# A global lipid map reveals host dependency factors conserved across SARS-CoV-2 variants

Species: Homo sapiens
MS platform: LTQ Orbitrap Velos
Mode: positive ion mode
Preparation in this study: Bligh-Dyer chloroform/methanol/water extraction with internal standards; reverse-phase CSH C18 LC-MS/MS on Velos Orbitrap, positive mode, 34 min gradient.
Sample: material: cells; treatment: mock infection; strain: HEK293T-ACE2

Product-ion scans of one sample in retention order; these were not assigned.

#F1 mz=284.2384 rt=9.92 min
267.1845=100;
266.2300=27;
249.2451=24;
248.2791=13;
225.2391=13;
242.2125=12;
130.1143=8;
241.1138=6;
151.1208=6;
200.0590=5;
264.2582=5;
278.2448=5;
239.1942=5;
125.1048=5

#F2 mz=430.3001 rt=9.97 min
395.2228=100;
412.2567=11;
342.0774=9;
413.3538=9;
370.2762=8;
389.2934=8;
296.1028=7;
344.3117=5;
159.0014=4;
297.0750=4;
343.0624=3;
349.0689=3;
264.2763=3

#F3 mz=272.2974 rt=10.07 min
254.2966=100;
135.0650=11;
253.3067=11;
158.1579=7;
121.0774=6;
97.0855=5;
149.1285=4;
136.0656=4;
111.0931=4

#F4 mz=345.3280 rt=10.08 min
271.2654=100;
253.2805=30;
270.2953=23;
289.2718=18;
327.3694=5;
135.0638=5;
121.0577=3

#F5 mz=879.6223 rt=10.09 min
328.2550=100;
402.2921=99;
346.2661=58;
516.2845=40

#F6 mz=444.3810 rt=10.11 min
386.2882=100;
324.3369=30;
370.3714=29;
399.3394=11;
400.3171=11;
409.3050=10;
427.4193=10;
435.5168=10;
385.3954=9;
426.4028=8;
398.2235=8;
371.3801=5;
384.2772=5;
402.4167=4

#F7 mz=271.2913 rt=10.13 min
253.2567=100;
252.3031=19;
229.2202=11;
135.1246=7;
121.1329=6;
99.1068=5;
123.1533=5;
165.1499=4;
254.0713=3;
170.8812=3

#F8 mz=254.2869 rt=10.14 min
121.0677=100;
135.0552=89;
149.1316=41;
136.1329=33;
212.1698=24;
158.1172=23;
237.1250=20;
236.1809=19;
171.1631=16;
195.2223=15;
194.0912=13;
122.1515=12;
167.2054=10;
109.0685=9

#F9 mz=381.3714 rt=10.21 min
363.3920=100;
292.2949=84;
210.2311=45;
344.7896=12;
307.3404=11;
311.2158=10;
233.2058=9;
152.1622=7;
123.0911=6;
323.1657=6;
297.1719=6;
202.2592=5;
207.1569=5;
247.2592=4

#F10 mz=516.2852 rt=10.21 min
328.2554=100;
346.2659=53;
402.2921=44;
516.2846=3

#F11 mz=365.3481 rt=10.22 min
273.2794=100;
347.3740=74;
291.2734=54;
272.3247=39;
346.3170=19;
290.3317=18;
249.1412=10;
307.2374=3;
267.2099=3

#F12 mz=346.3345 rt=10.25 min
272.2850=100;
271.2645=16;
290.2685=16;
135.1611=9;
284.2223=5;
149.1432=3;
121.0911=3

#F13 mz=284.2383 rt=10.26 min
267.3074=100;
266.3298=52;
249.2957=22;
109.1495=13;
238.2535=11;
148.9915=9;
153.1877=9;
199.2107=8;
228.1471=8;
239.2646=7;
214.1606=7;
240.2169=6;
95.1232=6;
130.1682=5

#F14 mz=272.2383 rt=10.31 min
254.2639=100;
212.0334=59;
255.1470=57;
209.2135=14;
226.2191=11;
230.2407=9;
135.1683=9;
212.9450=8;
123.0170=7;
255.9166=7;
244.2009=6;
240.2374=6;
216.1805=6;
168.0027=5

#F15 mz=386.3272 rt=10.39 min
386.3254=100;
380.1706=2;
260.0290=2;
207.2322=2;
297.7073=2;
323.6832=2

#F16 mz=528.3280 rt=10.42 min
225.0933=100;
301.1458=66;
131.0374=58;
433.2502=14;
197.0573=13;
147.0334=12;
405.2173=10;
303.1215=5;
209.0690=4;
329.2124=4

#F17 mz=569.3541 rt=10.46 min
511.3458=100;
552.5820=64;
551.4900=59;
326.2177=16;
541.7051=16;
352.3529=13;
445.1699=11;
227.2091=10;
374.1833=10;
463.2792=10;
506.3403=10;
392.2925=9;
389.1970=8;
464.2086=8

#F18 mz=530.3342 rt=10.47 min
226.0715=100;
130.9954=85;
225.0648=63;
302.1130=61;
131.9603=43;
303.1048=43;
227.0475=40;
301.1624=22;
435.1871=19;
407.2281=12;
198.1003=12;
147.0062=11;
148.0600=11;
197.0576=9

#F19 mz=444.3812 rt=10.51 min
403.1965=100;
384.2036=72;
324.3302=60;
325.3713=38;
386.3466=22;
176.9252=21;
385.3448=16;
426.2881=15;
402.1892=13;
427.2966=11;
362.2199=6;
409.2554=5;
404.4465=5;
368.3896=4

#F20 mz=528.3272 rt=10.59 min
225.0183=100;
301.1091=64;
130.9732=57;
433.1946=15;
197.0084=14;
147.0000=9;
405.1764=9;
209.0340=6;
303.0275=5

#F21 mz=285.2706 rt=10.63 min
220.2089=100;
136.1557=50;
97.0838=42;
149.1639=41;
150.1082=40;
135.0709=39;
219.2272=38;
238.2132=37;
153.1562=32;
164.1713=31;
138.1160=29;
81.0930=28;
122.0624=26;
98.1009=25

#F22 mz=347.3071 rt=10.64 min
285.2509=100;
284.2344=18;
283.2532=17

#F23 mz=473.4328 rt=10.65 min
417.2870=100;
429.2611=52;
415.3706=35;
455.3759=34;
306.2685=31;
307.2467=31;
437.4123=28;
465.8132=27;
386.2681=23;
379.0563=20;
413.3669=18;
337.2430=17;
456.2863=16;
308.1826=15

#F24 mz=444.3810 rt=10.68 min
324.3306=100;
403.1061=76;
325.3467=69;
384.1307=64;
386.2794=26;
427.3134=24;
277.1624=12;
278.0564=11;
426.2912=10;
421.2533=10;
385.1921=9;
416.0175=7;
409.3630=7;
311.2220=7

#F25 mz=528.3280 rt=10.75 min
131.0252=100;
301.1605=87;
225.0964=71;
405.2157=50;
197.0428=47;
209.0895=20;
251.0951=13;
207.0768=13;
329.1579=11;
303.0617=10;
121.0162=9;
235.1105=6;
287.1082=6;
433.2618=5

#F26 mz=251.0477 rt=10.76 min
233.1797=100;
119.0406=18;
209.0599=17;
214.9977=14;
223.1953=11;
147.1950=9;
158.0894=9;
221.1649=7;
161.1055=7;
155.1217=7;
159.0580=6;
94.9637=6;
177.0456=6;
59.0299=5

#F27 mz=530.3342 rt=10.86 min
130.9880=100;
131.9719=68;
302.0972=55;
226.0915=50;
407.2008=49;
303.1240=42;
198.0178=40;
197.0601=34;
406.2151=30;
225.1013=27;
301.1602=21;
227.1400=18;
199.0252=11;
209.2672=11

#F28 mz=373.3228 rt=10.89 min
311.2896=100;
285.2680=44;
267.2508=38;
310.3325=21;
266.2702=20;
284.3071=19;
265.2528=16;
309.2792=13;
283.2303=10;
249.2695=7;
247.2472=6

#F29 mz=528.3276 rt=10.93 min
131.0211=100;
301.1086=83;
225.1022=74;
405.2200=64;
197.0337=51;
209.0773=40;
207.1690=13;
329.1944=13;
251.0784=12;
121.0562=11;
303.0606=8;
223.0977=5;
355.1963=4;
287.1804=4

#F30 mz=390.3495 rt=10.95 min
373.3395=100;
372.2751=40;
348.9953=33;
308.3429=13;
255.3050=10;
307.3622=9;
331.0872=9;
266.0581=9;
160.0317=9;
305.3391=9;
354.2668=8;
329.9812=7;
302.2244=6;
274.1003=6
